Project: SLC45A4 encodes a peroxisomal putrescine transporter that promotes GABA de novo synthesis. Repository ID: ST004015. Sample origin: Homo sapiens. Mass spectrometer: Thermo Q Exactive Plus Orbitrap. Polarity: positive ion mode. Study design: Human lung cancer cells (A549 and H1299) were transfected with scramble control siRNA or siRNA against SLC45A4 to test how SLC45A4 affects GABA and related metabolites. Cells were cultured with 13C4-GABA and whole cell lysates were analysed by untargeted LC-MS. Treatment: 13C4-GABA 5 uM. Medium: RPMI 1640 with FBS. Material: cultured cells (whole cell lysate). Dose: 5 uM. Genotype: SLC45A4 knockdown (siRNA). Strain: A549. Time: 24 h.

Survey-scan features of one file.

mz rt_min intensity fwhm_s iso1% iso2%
240.002 5.64 7.7e4 35 - -
138.068 5.64 5.2e4 5 - -
208.075 5.64 5.1e4 42 - -
298.986 5.64 3.0e4 15 - -
183.061 5.65 1.5e5 38 - -
440.002 5.65 7.4e4 13 - -
342.975 5.65 3.6e4 24 - -
162.128 5.65 3.0e4 5 - -
205.993 5.65 4.7e4 72 - -
223.041 5.66 2.9e4 13 - -
97.992 5.67 5.1e4 41 - -
229.154 5.67 4.0e4 9 - -
72.081 5.67 9.9e4 15 - -
194.117 5.67 9.8e4 169 - -
165.001 5.67 4.3e4 23 - -
167.670 5.67 3.8e4 35 - -
272.200 5.68 4.7e4 263 - -
254.159 5.68 3.0e4 8 - -
119.090 5.70 7.8e4 10 - -
289.972 5.71 3.7e4 13 - -
112.087 5.71 3.4e4 32 - -
166.048 5.71 3.2e4 3 - -
125.107 5.71 3.1e4 21 - -
117.087 5.71 2.9e4 11 - -
327.974 5.71 5.4e4 14 - -
127.019 5.71 4.4e4 10 - -
140.107 5.71 3.0e4 46 - -
245.971 5.73 1.8e5 14 - -
88.051 5.73 3.3e4 35 - -
128.071 5.73 3.3e4 41 - -
185.049 5.73 2.9e4 11 - -
241.154 5.74 5.1e4 8 - -
199.164 5.74 3.9e4 5 - -
175.119 5.74 3.3e4 5 - -
189.018 5.75 1.2e5 14 - -
398.032 5.75 5.3e4 6 - -
147.162 5.75 3.1e4 10 - -
330.009 5.76 2.7e5 9 - -
169.985 5.76 1.7e5 13 - -
413.997 5.76 1.4e5 6 - -
310.965 5.76 1.2e5 9 - -
376.050 5.76 4.6e4 6 - -
232.041 5.76 4.6e4 11 - -
412.000 5.76 3.9e4 8 - -
168.154 5.76 3.3e4 2 - -
144.102 5.76 3.2e4 61 - -
229.994 5.76 9.1e4 14 - -
127.021 5.76 7.7e4 8 - -
288.983 5.76 6.3e4 9 - -
99.056 5.76 4.6e4 261 - -
398.019 5.76 4.3e4 6 - -
120.102 5.76 3.6e4 34 - -
295.000 5.76 3.6e4 8 - -
231.254 5.76 3.5e4 10 - -
269.044 5.77 7.3e4 12 - -
164.128 5.77 5.2e4 8 - -
108.012 5.77 5.2e4 8 - -
435.979 5.77 4.9e4 8 - -
427.977 5.77 4.3e4 10 - -
146.081 5.77 4.2e4 127 - -
178.035 5.77 3.6e4 221 - -
332.005 5.77 3.3e4 7 - -
253.032 5.77 2.9e4 5 - -
314.032 5.78 1.0e5 8 - -
171.080 5.78 3.4e4 8 - -
253.066 5.78 3.3e4 10 - -
230.044 5.79 2.7e5 12 - -
265.016 5.79 1.3e5 12 - -
248.017 5.79 3.9e4 11 - -
334.037 5.79 3.7e4 8 - -
123.085 5.79 3.0e4 9 - -
286.998 5.79 1.0e5 14 - -
147.112 5.79 8.9e4 61 - -
249.038 5.79 5.9e4 13 - -
247.025 5.79 4.8e4 11 - -
294.987 5.79 4.1e4 8 - -
202.056 5.80 1.5e5 34 - -
74.061 5.80 8.3e4 48 - -
202.994 5.80 1.0e5 51 - -
347.006 5.80 7.8e4 14 - -
362.984 5.80 7.5e4 14 - -
387.983 5.80 5.4e4 13 - -
275.072 5.80 3.4e4 8 - -
142.086 5.80 3.0e4 14 - -
104.071 5.81 9.8e4 51 - -
92.071 5.81 8.4e4 43 - -
231.045 5.81 3.4e4 9 - -
320.973 5.81 2.9e4 12 - -
364.963 5.82 4.0e4 14 - -
132.089 5.82 3.2e4 186 - -
177.007 5.82 8.4e4 31 - -
152.070 5.82 3.2e4 38 - -
403.960 5.83 5.8e4 15 - -
245.042 5.83 5.6e4 40 - -
207.028 5.83 4.6e4 20 - -
304.996 5.83 4.6e4 14 - -
311.997 5.83 3.1e4 12 - -
324.216 5.87 3.4e4 29 - -
89.079 5.87 5.9e4 122 - -
141.005 5.88 2.4e5 49 - -
420.970 5.88 4.8e4 10 - -
80.050 5.88 3.2e4 20 - -
111.055 5.88 3.2e4 40 - -
342.975 5.88 3.0e4 9 - -
139.988 5.89 7.6e4 47 - -
168.052 5.89 6.4e4 39 - -
283.008 5.89 3.4e4 7 - -
309.041 5.89 3.1e4 4 - -
155.154 5.89 3.1e4 3 - -
204.015 5.90 8.2e4 38 - -
455.979 5.90 4.0e4 9 - -
215.157 5.90 3.1e4 8 - -
326.998 5.90 3.1e4 10 - -
260.044 5.90 1.6e5 38 - -
358.011 5.90 4.4e4 15 - -
322.005 5.90 4.3e4 7 - -
279.919 5.90 3.6e4 7 - -
115.131 5.90 3.2e4 19 - -
244.066 5.90 3.1e4 13 - -
227.069 5.91 9.1e4 38 - -
139.123 5.91 8.1e4 41 - -
480.978 5.91 4.0e4 7 - -
202.019 5.91 3.0e4 27 - -
175.001 5.91 1.9e5 41 - -
242.052 5.91 1.7e5 42 - -
208.990 5.92 1.8e5 42 - -
280.979 5.92 4.5e4 6 - -
496.955 5.92 4.1e4 8 - -
188.091 5.92 3.9e4 94 - -
404.992 5.92 3.7e4 7 - -
254.996 5.92 3.6e4 7 - -
324.041 5.92 3.3e4 14 - -
206.991 5.93 2.7e5 42 - -
138.110 5.93 9.7e4 11 - -
87.092 5.93 7.9e4 47 - -
207.078 5.93 4.4e4 31 - -
273.253 5.93 3.4e4 24 - -
141.983 5.93 3.2e4 31 - -
152.128 5.93 3.1e4 9 - -
138.107 5.93 2.6e5 10 - -
200.004 5.93 1.2e5 51 - -
234.071 5.93 1.1e5 7 - -
112.979 5.93 4.7e4 43 - -
202.000 5.93 3.9e4 49 - -
240.999 5.93 3.7e4 10 - -
329.243 5.93 3.2e4 32 - -
158.996 5.94 2.1e5 39 - -
226.072 5.94 7.0e4 37 - -
275.097 5.94 5.2e4 6 - -
265.051 5.94 3.6e4 14 - -
95.077 5.94 2.0e5 17 - -
143.994 5.94 1.4e5 42 - -
176.996 5.94 8.8e4 38 - -
118.093 5.94 8.0e4 9 - -
214.987 5.94 6.6e4 36 - -
185.049 5.94 4.7e4 11 - -
237.944 5.94 4.7e4 41 - -
389.214 5.94 4.2e4 41 - -
143.035 5.94 3.2e4 29 - -
218.094 5.95 4.4e4 6 - -
180.159 5.95 3.4e4 19 - -
422.289 5.95 2.9e4 11 - -
166.054 5.95 2.7e5 45 - -
119.077 5.95 1.1e5 10 - -
271.199 5.95 6.9e4 7 - -
180.995 5.95 4.7e4 35 - -
191.164 5.95 3.1e4 4 - -
187.107 5.95 3.0e4 3 - -
157.974 5.96 1.3e5 40 - -
185.045 5.96 1.1e5 36 - -
158.972 5.96 9.2e4 38 - -
137.101 5.96 2.2e5 10 - -
163.968 5.96 1.2e5 38 - -
159.970 5.96 5.7e4 41 - -
131.082 5.96 5.1e4 17 - -
285.087 5.96 4.0e4 6 - -
90.099 5.97 1.6e5 11 - -
255.064 5.97 1.1e5 7 - -
230.186 5.97 6.9e4 9 - -
273.189 5.97 5.2e4 261 - -
239.087 5.97 4.7e4 8 - -
162.969 5.97 3.7e4 3 - -
107.967 5.97 3.4e4 5 - -
225.196 5.97 3.2e4 7 - -
207.992 5.98 4.5e4 39 - -
141.998 5.98 4.3e4 36 - -
247.128 5.98 7.9e4 8 - -
136.053 5.98 6.2e4 10 - -
206.102 5.98 6.1e4 9 - -
222.112 5.98 5.9e4 43 - -
125.025 5.98 5.6e4 38 - -
472.072 5.98 5.4e4 9 - -
274.059 5.98 3.7e4 3 - -
299.108 5.98 3.0e4 4 - -
222.079 5.99 2.5e5 9 - -
90.055 5.99 6.3e4 72 - -
117.068 5.99 5.0e4 3 - -
167.964 5.99 4.0e4 37 - -
193.150 5.99 3.7e4 11 - -
198.061 5.99 3.6e4 5 - -
263.105 5.99 2.0e5 8 - -
164.141 5.99 1.3e5 8 - -
186.043 5.99 1.2e5 39 - -
238.165 5.99 3.3e4 23 - -
138.091 5.99 3.1e4 8 - -
214.038 6.00 1.7e5 8 - -
85.076 6.00 6.7e4 65 - -
96.045 6.00 5.4e4 238 - -
98.072 6.00 3.7e4 114 - -
484.325 6.00 6.7e4 8 - -
165.965 6.00 6.6e4 38 - -
127.123 6.00 4.4e4 42 - -
114.055 6.00 4.2e4 9 - -
222.184 6.00 3.5e4 4 - -
219.017 6.01 7.1e4 34 - -
89.108 6.01 6.7e4 14 - -
166.135 6.01 5.8e4 7 - -
282.100 6.01 5.3e4 8 - -
128.125 6.01 4.9e4 6 - -
476.284 6.01 4.3e4 6 - -
129.128 6.01 2.3e5 8 - -
390.070 6.01 1.3e5 8 - -
170.154 6.01 9.1e4 8 - -
407.165 6.01 7.5e4 6 - -
195.152 6.01 6.8e4 8 - -
185.049 6.01 3.8e4 3 - -
117.087 6.01 3.3e4 6 - -
98.060 6.01 3.3e4 15 - -
415.206 6.02 1.2e5 7 - -
117.068 6.02 6.2e4 2 - -
224.194 6.02 5.3e4 8 - -
99.092 6.02 5.0e4 49 - -
234.169 6.02 3.8e4 7 - -
141.138 6.02 3.4e4 37 - -
121.087 6.03 9.8e4 7 - -
122.099 6.03 7.0e4 8 - -
135.101 6.03 5.9e4 32 - -
157.079 6.03 5.0e4 6 - -
450.091 6.03 4.9e4 8 - -
437.188 6.03 4.7e4 5 - -
391.187 6.03 3.7e4 6 - -
87.056 6.03 7.4e4 241 - -
77.100 6.03 7.2e4 7 - -
161.110 6.03 5.8e4 309 - -
157.097 6.03 5.7e4 12 - -
417.229 6.03 4.6e4 3 - -
140.985 6.03 3.9e4 12 - -
280.175 6.03 3.7e4 17 - -
195.624 6.04 9.7e4 5 - -
113.071 6.04 6.1e4 260 - -
146.093 6.04 3.7e4 4 - -
228.062 6.04 3.6e4 5 - -
198.609 6.04 3.5e4 3 - -
157.170 6.04 3.1e4 8 - -
76.076 6.04 3.1e4 3 - -
414.200 6.04 3.0e4 3 - -
215.109 6.04 1.4e5 4 - -
374.105 6.04 1.3e5 9 - -
126.118 6.04 6.6e4 8 - -
257.143 6.04 6.5e4 3 - -
332.123 6.04 6.3e4 9 - -
408.308 6.04 6.3e4 9 - -
235.012 6.04 5.2e4 11 - -
132.065 6.04 4.5e4 127 - -
497.196 6.04 3.5e4 5 - -
235.628 6.04 3.3e4 2 - -
232.111 6.04 3.0e4 3 - -
97.076 6.04 3.0e4 3 - -
205.068 6.05 1.5e5 4 - -
196.619 6.05 1.5e5 9 - -
275.118 6.05 1.3e5 8 - -
239.665 6.05 1.1e5 37 - -
328.644 6.05 8.4e4 4 - -
399.229 6.05 6.9e4 7 - -
297.158 6.05 6.8e4 6 - -
351.117 6.05 5.5e4 8 - -
357.095 6.05 5.1e4 8 - -
166.107 6.05 5.0e4 7 - -
328.142 6.05 4.6e4 3 - -
322.196 6.05 4.2e4 3 - -
120.102 6.05 3.9e4 11 - -
295.077 6.05 3.5e4 5 - -
341.118 6.05 3.1e4 3 - -
336.103 6.05 1.2e5 5 - -
274.660 6.05 7.8e4 4 - -
320.153 6.05 6.5e4 3 - -
255.705 6.05 5.9e4 4 - -
362.210 6.05 4.9e4 4 - -
213.108 6.05 4.7e4 2 - -
117.068 6.05 4.5e4 5 - -
424.202 6.05 3.9e4 3 - -
483.218 6.05 3.9e4 5 - -
143.118 6.05 3.4e4 6 - -
169.133 6.05 3.2e4 2 - -
232.081 6.05 3.1e4 4 - -
130.123 6.05 3.0e4 6 - -
291.096 6.06 2.5e5 8 - -
314.083 6.06 1.6e5 11 - -
425.208 6.06 1.1e5 4 - -
309.671 6.06 1.0e5 4 - -
374.092 6.06 9.7e4 7 - -
320.656 6.06 8.6e4 4 - -
284.163 6.06 6.9e4 6 - -
232.657 6.06 6.2e4 12 - -
469.252 6.06 4.8e4 6 - -
257.099 6.06 3.2e4 4 - -
211.012 6.06 2.4e5 10 - -
278.122 6.06 1.5e5 7 - -
298.106 6.06 1.3e5 8 - -
464.307 6.06 8.7e4 5 - -
309.168 6.06 5.9e4 3 - -
213.159 6.06 5.0e4 243 - -
233.118 6.06 4.5e4 3 - -
436.193 6.06 4.3e4 2 - -
199.169 6.06 4.0e4 3 - -
296.095 6.06 4.0e4 6 - -
248.169 6.06 3.5e4 64 - -
434.113 6.06 3.4e4 5 - -
101.079 6.06 3.2e4 7 - -
484.223 6.07 1.7e5 6 - -
233.621 6.07 9.6e4 3 - -
240.109 6.07 5.2e4 6 - -
409.231 6.07 5.0e4 6 - -
392.027 6.07 4.5e4 6 - -
212.084 6.07 3.8e4 4 - -
450.291 6.07 3.7e4 4 - -
377.079 6.07 3.3e4 7 - -
478.323 6.08 2.0e5 6 25 -
398.296 6.08 8.0e4 5 - -
224.128 6.08 3.2e4 2 - -
172.133 6.08 3.1e4 3 - -
205.998 6.08 2.9e4 5 - -
80.050 6.08 2.9e4 3 - -
100.087 6.08 7.7e4 64 - -
141.065 6.08 4.5e4 24 - -
178.637 6.08 4.4e4 2 - -
371.277 6.08 4.0e4 4 - -
157.133 6.08 3.9e4 155 - -
173.128 6.08 3.1e4 3 - -
175.119 6.09 6.2e4 7 - -
144.927 6.09 4.9e4 3 - -
180.138 6.09 3.2e4 9 - -
76.076 6.09 3.1e4 2 - -
316.226 6.09 2.9e4 6 - -
154.645 6.09 2.1e5 9 22 -
199.164 6.09 1.0e5 3 - -
155.643 6.09 8.9e4 6 - -
211.161 6.09 8.3e4 7 - -
393.053 6.09 4.3e4 3 - -
316.078 6.09 4.2e4 3 - -
140.107 6.09 3.4e4 2 - -
111.055 6.09 3.3e4 6 - -
182.009 6.09 2.9e4 6 - -
173.053 6.10 6.6e4 5 - -
250.040 6.10 3.6e4 3 - -
389.074 6.10 3.4e4 6 - -
330.058 6.10 2.6e5 4 - -
390.079 6.10 1.9e5 4 - -
234.088 6.10 8.2e4 5 - -
266.018 6.10 4.4e4 5 - -
329.052 6.10 4.3e4 4 - -
200.971 6.10 3.4e4 3 - -
397.301 6.10 3.1e4 2 - -
225.196 6.11 3.4e4 8 - -
231.083 6.12 1.4e5 5 - -
117.087 6.12 3.9e4 2 - -
298.948 6.13 3.9e4 3 - -
167.657 6.13 4.6e4 4 - -
145.133 6.13 4.0e4 102 - -
273.073 6.13 3.1e4 6 - -
180.974 6.14 3.4e4 14 - -
202.969 6.14 3.2e4 4 - -
205.047 6.14 3.5e4 11 - -
534.917 6.14 2.9e4 4 - -
320.892 6.15 7.1e4 10 - -
130.123 6.15 5.8e4 12 - -
212.015 6.15 3.8e4 5 - -
429.239 6.16 1.6e5 12 - -
290.144 6.16 4.5e4 10 - -
476.762 6.16 4.4e4 5 - -
220.941 6.16 1.8e5 8 - -
190.055 6.16 7.4e4 11 - -
534.785 6.16 5.9e4 6 - -
298.813 6.16 5.8e4 17 - -
258.878 6.16 5.5e4 13 - -
77.927 6.16 5.4e4 7 - -
268.110 6.16 4.3e4 9 - -
223.999 6.16 3.8e4 14 - -
191.982 6.17 1.3e5 5 - -
313.899 6.17 1.3e5 11 - -
112.896 6.17 1.1e5 20 - -
409.270 6.17 9.5e4 8 - -
436.808 6.17 7.2e4 8 - -
232.810 6.17 6.0e4 18 - -
216.629 6.17 4.9e4 6 - -
160.189 6.17 4.6e4 8 - -
287.125 6.17 4.0e4 8 - -
418.869 6.17 4.0e4 5 - -
330.818 6.17 1.6e5 6 - -
640.697 6.17 7.4e4 8 - -
